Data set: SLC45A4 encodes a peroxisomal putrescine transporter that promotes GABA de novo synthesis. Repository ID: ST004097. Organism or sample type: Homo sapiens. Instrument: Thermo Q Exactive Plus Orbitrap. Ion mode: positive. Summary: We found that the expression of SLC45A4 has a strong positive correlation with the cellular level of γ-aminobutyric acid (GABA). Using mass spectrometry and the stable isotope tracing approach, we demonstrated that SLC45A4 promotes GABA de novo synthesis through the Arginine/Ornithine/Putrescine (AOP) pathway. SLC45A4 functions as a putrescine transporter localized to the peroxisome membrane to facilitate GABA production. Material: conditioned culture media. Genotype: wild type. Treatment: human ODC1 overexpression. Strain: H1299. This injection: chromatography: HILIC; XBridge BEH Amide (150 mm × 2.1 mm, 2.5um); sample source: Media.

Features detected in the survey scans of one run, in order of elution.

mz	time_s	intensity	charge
130.159	459	1.2e5	-
380.255	460	5.8e4	-
146.093	460	4.7e4	-
150.014	461	6.0e4	-
628.383	462	5.2e4	-
209.013	462	5.1e4	-
185.081	463	4.6e4	-
393.265	463	4.6e4	-
225.149	464	5.5e4	-
198.186	465	4.6e4	-
168.077	466	4.8e4	-
540.331	466	4.5e4	-
169.002	468	4.6e4	-
116.035	468	8.8e4	-
134.064	469	1.7e5	-
87.056	470	2.5e5	-
207.018	470	1.0e5	-
276.950	470	6.4e4	-
182.139	470	4.7e4	-
155.043	471	2.7e5	-
181.134	472	4.7e4	-
459.304	473	5.3e4	-
186.953	475	6.4e4	-
208.935	476	1.2e5	-
200.968	476	6.9e4	-
230.917	477	5.3e4	-
101.060	477	4.6e4	-
160.062	478	5.0e4	-
258.110	478	1.6e5	-
214.984	478	1.1e5	-
163.983	481	4.8e4	-
233.005	485	4.7e4	-
182.123	486	1.2e5	-
385.091	487	8.4e4	-
296.101	487	5.9e4	-
287.100	488	5.0e4	-
107.967	491	1.1e5	-
153.103	492	5.5e4	-
232.023	492	5.5e4	-
606.872	497	5.0e4	-
241.116	499	5.6e4	-
217.106	499	1.4e5	-
564.360	499	4.7e4	-
273.168	499	4.6e4	-
166.098	500	5.4e4	-
481.318	500	5.2e4	-
650.397	501	7.4e4	-
157.080	501	5.1e4	-
322.213	501	5.0e4	-
672.410	501	4.9e4	-
606.370	501	8.2e4	-
157.084	501	6.3e4	-
232.047	502	4.5e4	-
177.039	502	8.4e4	-
584.357	502	7.0e4	2
205.033	502	5.6e4	-
496.304	502	4.7e4	-
628.383	503	6.2e4	2
562.344	503	9.4e4	-
178.059	504	4.7e4	-
323.197	504	4.7e4	-
110.072	505	9.6e4	-
518.318	505	9.3e4	-
319.040	506	9.0e4	-
297.058	507	2.6e5	-
144.928	507	6.8e4	-
540.331	507	6.6e4	-
185.165	510	5.4e4	-
275.110	510	4.9e4	-
139.087	513	4.5e4	-
153.206	515	1.3e5	-
318.264	515	5.2e4	-
262.982	515	8.1e4	-
446.260	516	4.6e4	-
115.123	517	6.6e4	-
239.978	518	6.2e4	-
200.023	519	2.3e5	-
250.025	519	7.4e4	-
280.954	519	1.0e5	-
186.996	520	6.5e4	-
204.994	520	5.2e4	-
460.276	523	5.7e4	-
163.907	524	4.8e4	-
313.932	525	8.4e4	-
248.170	525	6.2e4	-
196.155	526	5.0e4	-
361.060	526	4.7e4	-
135.177	526	8.1e4	-
291.950	526	7.6e4	-
206.078	526	5.2e4	-
140.057	526	4.7e4	-
214.007	527	1.3e5	-
203.223	527	1.2e5	-
87.067	527	5.4e4	-
285.984	527	4.6e4	-
171.077	527	6.1e4	-
72.082	527	4.9e4	-
112.113	527	1.9e5	-
147.163	527	8.3e4	-
117.066	527	6.3e4	-
